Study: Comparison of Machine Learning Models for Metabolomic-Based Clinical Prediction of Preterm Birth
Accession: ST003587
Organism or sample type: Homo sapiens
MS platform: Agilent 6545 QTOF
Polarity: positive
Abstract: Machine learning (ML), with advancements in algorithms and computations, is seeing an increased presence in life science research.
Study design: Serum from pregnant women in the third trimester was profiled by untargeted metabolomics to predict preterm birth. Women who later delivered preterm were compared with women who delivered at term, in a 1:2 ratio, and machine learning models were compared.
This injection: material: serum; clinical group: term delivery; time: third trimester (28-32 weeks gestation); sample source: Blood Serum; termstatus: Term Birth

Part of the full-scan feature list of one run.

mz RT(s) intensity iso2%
323.195 239 7.4e2 -
388.219 240 1.8e3 -
764.429 240 1.4e3 -
265.104 240 1.3e3 -
543.278 240 1.2e3 -
137.535 240 6.6e2 -
189.014 240 4.3e3 -
151.073 240 1.3e3 -
158.048 240 1.2e3 -
112.515 240 6.8e2 -
182.994 240 6.0e2 -
559.308 240 2.1e3 -
612.335 240 7.2e2 -
199.058 241 2.4e3 -
386.204 241 1.5e3 -
305.148 241 9.2e2 -
167.031 241 7.7e2 -
363.161 241 1.4e3 -
226.106 241 9.0e2 -
307.162 241 6.0e2 -
253.104 242 3.8e3 -
700.387 242 2.2e3 -
255.119 242 2.0e3 -
287.145 242 9.6e2 -
839.450 242 6.4e2 -
290.159 242 1.3e3 -
198.110 242 9.1e2 -
281.134 242 5.9e2 -
275.145 242 5.0e3 -
667.377 242 1.1e3 -
728.382 242 8.9e2 -
196.058 243 1.7e3 -
189.050 243 1.6e3 -
251.088 243 1.4e3 -
183.033 243 6.8e2 -
112.533 243 6.2e2 -
190.084 243 6.0e2 -
213.073 243 4.6e3 -
283.114 243 1.0e3 -
174.112 243 9.4e2 -
536.270 243 8.7e2 -
524.283 244 1.3e3 -
218.970 244 5.9e2 -
293.185 244 1.1e3 -
155.107 244 9.6e2 -
289.151 244 7.3e2 -
463.290 244 6.3e2 -
97.065 245 1.5e3 -
211.058 245 2.7e3 -
100.076 245 1.5e3 -
95.086 245 1.4e3 -
366.237 246 2.8e3 -
275.080 246 1.3e3 -
147.031 246 9.6e2 -
115.041 246 8.7e2 -
235.070 246 8.3e2 -
169.085 246 1.5e3 -
128.106 246 1.0e3 -
361.182 246 9.9e2 -
616.368 246 9.1e2 -
185.079 246 3.7e3 -
127.039 246 1.3e3 -
101.949 246 1.2e3 -
167.032 246 8.6e2 -
414.198 246 7.9e2 -
594.324 247 1.8e3 18
640.359 247 1.7e3 -
441.246 247 1.4e3 -
219.099 247 1.2e3 -
113.023 247 1.1e3 -
289.125 247 3.8e3 -
255.083 247 1.3e3 -
215.090 247 1.2e3 -
177.051 247 7.6e2 -
227.125 248 1.4e3 -
260.166 248 1.0e3 -
116.107 248 8.5e2 -
243.139 248 8.4e2 -
286.106 248 7.3e2 -
126.060 248 6.1e2 -
127.056 248 2.1e3 -
161.560 248 1.4e3 -
243.083 248 1.0e3 -
121.101 248 7.7e2 -
186.069 248 8.0e2 -
251.125 249 1.7e3 -
202.084 249 1.2e3 -
351.190 249 7.4e2 -
209.128 249 7.1e2 -
163.073 249 4.6e3 -
344.194 249 3.5e3 -
141.091 249 1.5e3 -
95.049 249 6.9e2 -
112.533 250 1.1e3 -
245.186 250 4.0e3 -
189.050 250 2.7e3 -
201.109 250 1.2e3 -
99.080 250 1.0e3 -
221.128 250 3.5e3 -
183.033 250 1.1e3 -
103.528 250 8.1e2 -
263.137 250 5.9e2 -
253.154 251 1.9e3 -
127.075 251 1.8e3 -
205.084 251 8.7e2 -
173.081 251 7.3e2 -
235.055 251 6.1e2 -
149.024 251 5.8e2 -
257.099 251 3.0e3 -
263.052 251 2.6e3 -
207.105 251 2.5e3 -
753.448 251 8.3e2 -
509.272 251 7.7e2 -
187.033 251 6.6e2 -
202.596 251 5.9e2 -
333.146 251 4.0e3 -
125.059 251 1.0e3 -
626.351 252 2.6e3 -
165.052 252 2.4e3 -
160.133 252 2.1e3 -
114.128 252 7.7e2 -
237.073 252 7.0e2 -
191.029 252 1.1e3 -
372.497 252 7.7e2 -
218.063 252 6.5e2 -
105.033 252 6.1e2 -
135.081 252 8.1e2 -
334.148 252 7.0e2 -
197.115 253 4.3e3 -
291.167 253 1.0e3 -
550.259 253 6.0e2 -
407.188 253 8.3e2 -
627.353 253 7.2e2 -
193.143 253 2.3e3 -
345.178 253 6.3e2 -
136.562 253 6.0e2 -
116.550 254 8.9e2 -
123.081 254 4.0e3 -
148.562 254 2.1e3 -
301.095 254 1.2e3 -
453.244 254 8.3e2 -
235.094 254 3.2e3 -
285.130 254 9.1e2 -
614.780 255 1.3e3 -
415.511 255 1.3e3 -
222.149 255 9.8e2 -
109.101 255 8.8e2 -
128.049 255 6.7e2 -
402.235 255 4.5e3 -
811.455 255 2.1e3 -
670.376 255 1.9e3 -
217.098 255 1.2e3 -
287.144 255 9.8e2 -
166.085 255 6.8e2 -
513.302 255 6.7e2 -
402.862 255 6.3e2 -
129.090 255 2.0e3 -
176.068 255 8.4e2 -
353.489 255 8.4e2 -
521.748 255 7.4e2 -
294.085 256 1.3e3 -
635.351 256 1.2e3 -
463.530 256 7.3e2 -
675.816 256 3.6e3 -
361.152 256 1.9e3 -
253.141 256 1.7e3 -
705.392 256 1.7e3 -
812.458 256 8.0e2 -
686.807 256 6.1e2 -
632.300 256 1.6e3 -
765.418 256 9.3e2 -
203.138 257 2.9e3 -
751.427 257 1.8e3 -
179.154 257 1.2e3 -
175.073 257 1.0e3 -
876.492 257 6.7e2 -
208.094 257 1.4e3 -
269.098 257 9.6e2 -
162.127 257 8.9e2 -
671.380 257 6.7e2 -
668.362 257 6.6e2 -
723.402 257 6.6e2 -
177.052 257 2.5e3 -
231.059 257 1.0e3 -
727.436 257 6.0e2 -
109.064 258 1.0e3 -
364.222 258 1.0e3 -
206.080 258 6.5e2 -
227.088 258 4.2e3 -
169.085 258 2.9e3 -
273.130 258 1.5e3 -
207.063 258 2.3e3 -
135.080 258 2.1e3 -
737.419 258 2.0e3 -
879.500 258 1.7e3 -
255.119 259 2.0e3 -
552.314 259 1.3e3 -
243.120 259 1.0e3 -
224.127 259 7.8e2 -
234.110 259 2.5e3 -
